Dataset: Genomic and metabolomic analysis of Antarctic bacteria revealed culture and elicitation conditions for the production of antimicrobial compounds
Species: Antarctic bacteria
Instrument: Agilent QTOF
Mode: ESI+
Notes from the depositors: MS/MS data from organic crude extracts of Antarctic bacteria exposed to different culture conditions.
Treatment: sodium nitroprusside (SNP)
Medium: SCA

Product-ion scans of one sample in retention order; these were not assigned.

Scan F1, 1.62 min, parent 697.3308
strong (>30%): 653.306 697.334
medium (5-30%): 465.241 466.246 519.254 520.249 596.290 597.280 597.308 598.274 654.312
weak (<5%): 255.105 320.186 336.174 393.185 437.214 439.190 483.225 533.271 568.233 655.304 656.302

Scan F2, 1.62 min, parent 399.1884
strong (>30%): 399.190
weak (<5%): 57.070 100.076 118.834 154.093 155.110 193.128 211.137 267.154 317.118 353.192 356.156 383.251

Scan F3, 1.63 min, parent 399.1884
strong (>30%): 55.051 70.062 72.045 88.072 98.093 100.021 100.034 107.087 121.060 215.175 227.044 250.965 255.046 263.089 302.116 399.192
medium (5-30%): 99.075 119.078 133.103 171.050 196.128 315.113

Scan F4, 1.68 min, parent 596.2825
strong (>30%): 596.286
weak (<5%): 257.146 378.172 473.471 553.096 580.382

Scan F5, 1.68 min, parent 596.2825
strong (>30%): 596.286
medium (5-30%): 94.062 174.128 320.098
weak (<5%): 140.065 177.063 209.092 223.083 255.079 257.072 271.000 290.115 465.245 490.734 492.944 511.203 525.213 533.213 535.257 582.126

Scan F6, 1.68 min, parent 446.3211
strong (>30%): 446.326
weak (<5%): 98.091 175.151 199.115 284.128 292.732 340.183 429.192 431.246 444.516

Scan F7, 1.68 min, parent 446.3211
strong (>30%): 446.324
weak (<5%): 71.048 86.102 95.016 98.095 117.067 144.099 171.112 197.162 248.001 251.082 283.167 297.148 300.178 333.286 349.152 392.048 404.192 409.114 414.291

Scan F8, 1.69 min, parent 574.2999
strong (>30%): 70.065 117.091 206.053 317.211 470.239 486.118 525.230 558.383 559.188
medium (5-30%): 370.911 433.259 520.227 527.951 557.381

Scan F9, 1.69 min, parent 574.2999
strong (>30%): 59.047 140.065 159.085 175.128 216.111 217.098 233.127 342.189 443.271 574.306
medium (5-30%): 70.063 106.054 184.098 229.099 234.139 234.183 314.178 343.181 346.210 414.296 449.963 558.389

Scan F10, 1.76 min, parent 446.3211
strong (>30%): 446.326
weak (<5%): 74.061 136.063 143.052 191.156 211.166 217.103 251.136 294.134 315.698 337.124 343.374 371.789 372.827 389.192 390.181 401.246 411.235 421.219 430.272 431.203 433.202

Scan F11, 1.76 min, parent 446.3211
strong (>30%): 446.326
medium (5-30%): 95.071 119.082 131.035 135.076 197.076 248.148 342.024 347.165 417.260
weak (<5%): 59.059 69.031 83.050 91.038 266.185 273.150 313.178 348.199 354.247 371.797 373.805 383.232

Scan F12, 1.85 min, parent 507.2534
strong (>30%): 247.141 293.147 507.255
medium (5-30%): 69.032 88.073 100.108 124.043 180.059 180.080 196.089 222.114 232.102 248.140 257.135 278.110 281.128 294.101 294.151 306.101 333.109 378.206 433.209

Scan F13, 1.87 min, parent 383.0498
strong (>30%): 367.208 383.053
medium (5-30%): 81.030 105.068 123.117 135.048 193.120 193.144 220.176 237.105 239.157 257.175 293.186 311.108 353.192 368.222
weak (<5%): 139.157 210.074 254.129 329.162 365.216 368.153

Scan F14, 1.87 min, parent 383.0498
strong (>30%): 135.054 193.094 237.107
medium (5-30%): 81.028 99.080 105.072 118.994 119.067 136.051 177.091 181.052 183.119 184.986 187.054 194.097 196.840 209.117 224.077 241.107 247.164 311.153 367.214

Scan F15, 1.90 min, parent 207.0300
strong (>30%): 191.000 191.998
medium (5-30%): 57.064 58.065 69.067 81.067 85.062 93.067 96.042 109.027 127.127 132.087 136.021 139.038 148.109 149.093 163.078 173.128 176.976 193.000 193.071 205.013

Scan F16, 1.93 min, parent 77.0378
strong (>30%): 51.022 53.036 77.036
medium (5-30%): 50.014
weak (<5%): 52.025

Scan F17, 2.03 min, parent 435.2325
strong (>30%): 72.010 143.072 183.079 221.093 225.084 263.122 303.098
medium (5-30%): 157.048 170.073 230.081 317.157 318.770

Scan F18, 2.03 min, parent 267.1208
strong (>30%): 83.041 101.048 107.038
medium (5-30%): 71.039 95.010 108.042 113.047 121.050 154.077 159.069 161.067 211.078 251.150
weak (<5%): 149.052 252.156

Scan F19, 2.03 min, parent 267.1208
strong (>30%): 107.039
medium (5-30%): 55.045 71.039 83.038 108.043 121.055 159.065 165.077
weak (<5%): 85.049 101.051 144.991 151.090 161.065 211.186

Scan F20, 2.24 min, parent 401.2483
strong (>30%): 401.251
weak (<5%): 57.033 81.071 119.049 133.105 150.087 166.125 173.129 233.152 296.094 315.019 336.241 343.232 344.241 347.312 370.164 385.202

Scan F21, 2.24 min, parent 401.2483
strong (>30%): 73.030 109.067 155.059 226.128 243.152 258.107 401.243
medium (5-30%): 146.106 174.953 186.056 276.185 343.239 343.259 355.257
weak (<5%): 69.072

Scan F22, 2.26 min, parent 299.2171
strong (>30%): 73.045
medium (5-30%): 71.085 145.098 152.020 177.146 181.096 203.999 242.056 251.986
weak (<5%): 207.037

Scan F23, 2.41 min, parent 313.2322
strong (>30%): 304.797 311.474

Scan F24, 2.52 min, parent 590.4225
strong (>30%): 590.431
medium (5-30%): 89.064 573.402
weak (<5%): 71.089 85.106 133.091 140.070 165.101 167.114 177.118 209.120 221.140 235.129 265.163 271.051 291.234 297.173 335.259 336.269 447.259 574.413 575.404

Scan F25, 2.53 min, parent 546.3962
strong (>30%): 529.380 530.378
medium (5-30%): 71.088 85.105 89.065 133.090 179.154 221.146 291.235 335.262 359.211 367.286 385.300 403.237 531.379
weak (<5%): 57.073 165.099 171.144 177.126 193.130 197.157 292.237

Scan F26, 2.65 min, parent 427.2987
strong (>30%): 271.151 427.304
medium (5-30%): 89.057 111.042 137.092 147.060 158.960 163.143 171.109 172.127 210.044 231.079 235.130 265.263 285.184 317.159 373.193 411.303 412.317 413.316
weak (<5%): 188.113 415.029

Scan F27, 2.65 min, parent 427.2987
strong (>30%): 271.152 427.302
medium (5-30%): 57.067 64.976 89.055 95.083 101.054 111.042 165.086 179.185 217.115 276.174 281.123 281.161 301.178 317.162 318.170 326.959 351.260 370.252 371.265 411.312

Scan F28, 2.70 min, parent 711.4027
strong (>30%): 711.408
weak (<5%): 99.116 100.047 120.961 128.081 164.011 251.161 253.763 387.308 536.279 573.505 608.393 627.380 661.426 662.428 663.418 663.464 670.448 682.436

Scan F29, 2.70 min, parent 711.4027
strong (>30%): 711.409
weak (<5%): 59.049 117.091 127.072 164.003 164.018 200.205 251.158 400.327 433.301 435.282 484.070 549.474 573.479 635.295 644.439 645.438 658.442 662.428 663.429 669.434 695.621

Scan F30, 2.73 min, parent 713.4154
strong (>30%): 713.420
medium (5-30%): 575.509
weak (<5%): 59.058 111.079 117.091 147.062 164.007 165.052 285.238 323.174 417.034 435.234 573.491 576.497 603.273 610.009 630.319 642.400 657.313 669.435 696.579 697.358

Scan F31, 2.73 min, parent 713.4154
strong (>30%): 575.503 713.419
medium (5-30%): 62.057 86.096 89.062 101.058 120.967 164.008 177.110 181.119 233.170 233.189 329.303 356.163 437.343 572.462 576.500 653.374 671.505 672.444 699.525
weak (<5%): 561.316

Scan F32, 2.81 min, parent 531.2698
strong (>30%): 119.086 133.064 397.196 531.276
medium (5-30%): 120.090 237.166 243.098 244.098 279.120 307.107 307.132 315.260 319.209 400.245 401.221 411.207 411.383 412.180 413.176
weak (<5%): 157.115 217.148 278.704

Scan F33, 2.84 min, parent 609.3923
strong (>30%): 609.391
medium (5-30%): 81.032 87.043 299.258
weak (<5%): 176.136 261.247 280.688 282.307 291.214 299.303 565.535 566.563 594.445 606.315

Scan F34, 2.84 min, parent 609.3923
strong (>30%): 609.388
medium (5-30%): 59.048 175.141 209.153 283.261 376.251 435.300 565.600 592.331
weak (<5%): 196.137 221.152 242.274 273.168 281.200 286.182 327.335 338.108 357.160 365.128 529.323 546.328

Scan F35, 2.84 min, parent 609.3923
strong (>30%): 59.051 85.027 129.055 155.098 193.087 199.145 211.128 267.194 293.199 310.322 326.166 329.194 385.220 439.277 447.292 464.359
medium (5-30%): 157.081 282.278 329.787 551.358 554.450 559.458

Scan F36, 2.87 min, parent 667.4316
strong (>30%): 667.438
medium (5-30%): 281.134
weak (<5%): 237.102 239.161 327.192 352.299 385.212 409.289 436.340 449.356 497.310 498.314 555.353 556.344 556.364 609.341 652.337

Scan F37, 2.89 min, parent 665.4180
strong (>30%): 665.425
medium (5-30%): 176.086 185.195 281.118
weak (<5%): 209.184 245.097 253.059 281.152 282.139 377.192 407.269 424.289 429.984 483.371 495.280 497.452 553.332 661.318 663.445

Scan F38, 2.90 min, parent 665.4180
strong (>30%): 281.136
medium (5-30%): 95.084 115.084 137.095 235.122 237.149 239.156 282.133 282.151 299.140 324.126 383.199 385.209 407.275 408.284 409.295 495.291 497.316 553.326 555.344 555.374 650.435

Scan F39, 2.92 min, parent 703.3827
strong (>30%): 703.388
medium (5-30%): 563.491
weak (<5%): 59.059 193.121 313.263 317.093 342.305 409.283 410.290 412.990 564.495 564.536 565.509 662.787 664.014 685.462 687.204 699.412

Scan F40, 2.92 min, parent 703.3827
strong (>30%): 317.084 409.291
medium (5-30%): 70.066 71.083 81.073 96.085 149.040 149.132 203.063 239.154 240.170 317.126 318.090 319.076 335.095 357.223 388.302 410.295 441.221 533.251 535.256 703.378

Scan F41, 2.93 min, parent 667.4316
strong (>30%): 667.440
medium (5-30%): 59.059 119.026 175.128 233.153 257.247 259.167 281.135 287.255 447.271 555.347 654.460
weak (<5%): 131.104 150.089 383.198 399.360 409.293 452.356 463.149 497.305 615.597 660.962

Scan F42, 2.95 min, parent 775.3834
strong (>30%): 775.391
medium (5-30%): 391.104
weak (<5%): 127.073 407.275 408.278 448.208 529.400 549.501 563.497 563.527 564.508 665.425 761.656

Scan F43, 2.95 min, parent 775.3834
strong (>30%): 775.392
medium (5-30%): 391.104 392.102 563.500 714.506
weak (<5%): 263.053 388.163 392.693 393.091 407.284 408.266 409.106 465.377 531.351 549.486 564.212 564.501 565.516 587.352 605.263 753.830 771.213

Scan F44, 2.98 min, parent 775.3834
strong (>30%): 775.388
weak (<5%): 98.060 157.119 175.097 289.210 310.310 344.178 391.097 391.125 400.260 441.198 483.363 486.341 545.358 556.183 563.509 564.491 607.267 607.310 705.143 744.602

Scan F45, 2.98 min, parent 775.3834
strong (>30%): 775.389
medium (5-30%): 391.103 563.503
weak (<5%): 58.072 59.050 117.074 173.003 203.126 218.074 257.251 335.772 372.224 407.274 537.530 564.505 573.374 606.257 607.264 607.294 609.354 666.437 722.275

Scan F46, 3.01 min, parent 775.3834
strong (>30%): 775.393
weak (<5%): 407.271 447.437 549.313 587.258 612.631 658.395 665.423 708.548 771.193 771.796

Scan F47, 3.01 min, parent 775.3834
strong (>30%): 775.389
medium (5-30%): 391.106 605.250
weak (<5%): 72.088 391.678 392.130 402.302 407.279 409.288 415.175 492.052 535.462 563.496 563.530 607.276 665.432 771.346 773.105 773.624 773.717

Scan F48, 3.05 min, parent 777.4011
strong (>30%): 777.405
medium (5-30%): 233.179 721.448
weak (<5%): 235.035 528.310 591.052 649.430 651.538 667.428

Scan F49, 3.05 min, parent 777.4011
strong (>30%): 777.406
medium (5-30%): 117.091 158.127 212.090 223.054 391.102 391.398 458.847 511.361 563.493 564.532 667.437 705.580
weak (<5%): 409.282 483.341 613.375 665.406 675.408 772.846 775.502

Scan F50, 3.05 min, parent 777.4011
strong (>30%): 391.100
medium (5-30%): 71.087 215.166 237.140 242.064 262.261 265.155 311.969 321.203 366.224 392.108 393.104 409.135 409.286 409.309 409.771 410.279 433.245 607.285 611.349 665.522 698.161

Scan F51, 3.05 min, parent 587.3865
strong (>30%): 587.390
weak (<5%): 81.067 303.127 542.415

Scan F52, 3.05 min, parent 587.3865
strong (>30%): 587.389
medium (5-30%): 83.085
weak (<5%): 92.998 101.055 129.126 229.110 232.129 381.300 386.336 487.278 566.339 571.301 573.398 584.990 585.417

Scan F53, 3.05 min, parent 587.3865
strong (>30%): 123.114 587.394
medium (5-30%): 57.066 69.072 147.121 177.096 280.081 285.103 310.303 326.974
weak (<5%): 203.116

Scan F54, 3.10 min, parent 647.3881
strong (>30%): 647.391
weak (<5%): 235.105 513.333 644.305 645.277

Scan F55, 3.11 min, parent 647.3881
strong (>30%): 647.391
medium (5-30%): 85.101 115.084 116.066 124.035 275.121 317.158 351.139 393.289 409.226 575.354
weak (<5%): 57.973 277.108 279.123 337.161 346.154 352.143 365.273 499.336 531.361 573.356 573.406

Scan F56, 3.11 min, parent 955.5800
strong (>30%): 955.589
weak (<5%): 233.189 254.071 468.657 949.656 952.695 953.872

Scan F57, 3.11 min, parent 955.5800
strong (>30%): 955.587
weak (<5%): 87.041 159.133 171.110 183.170 211.097 266.170 307.914 504.324 677.403 688.445 693.452 771.596 910.673 951.799

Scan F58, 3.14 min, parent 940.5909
strong (>30%): 940.596
weak (<5%): 429.288 935.030

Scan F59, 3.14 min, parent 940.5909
strong (>30%): 940.600
medium (5-30%): 105.071 355.065 371.094 499.300 658.485 785.401 898.629
weak (<5%): 165.170 447.109 497.330 740.544 742.316

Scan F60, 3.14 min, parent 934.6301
strong (>30%): 117.095 204.895 213.188 277.184 316.210 341.308 387.300 401.801 510.863 621.291 693.353 749.431 766.458 784.516 822.501 879.545 900.595 934.629
medium (5-30%): 99.080 259.167 335.760 468.339

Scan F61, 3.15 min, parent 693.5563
strong (>30%): 693.562
medium (5-30%): 436.239 437.241
weak (<5%): 59.059 73.073 119.084 140.041 179.140 203.126 232.136 256.128 262.171 267.261 279.264 385.300 421.218 435.227 567.569 594.485 659.444 680.520 691.433

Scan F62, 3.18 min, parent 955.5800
strong (>30%): 955.584
medium (5-30%): 219.177 249.217 304.301
weak (<5%): 727.412 951.638

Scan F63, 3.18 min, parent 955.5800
strong (>30%): 955.589
medium (5-30%): 117.090 233.173 313.876 372.071 618.249 625.339 671.480 687.442 776.528 789.525 881.636 883.766
weak (<5%): 503.586 722.561
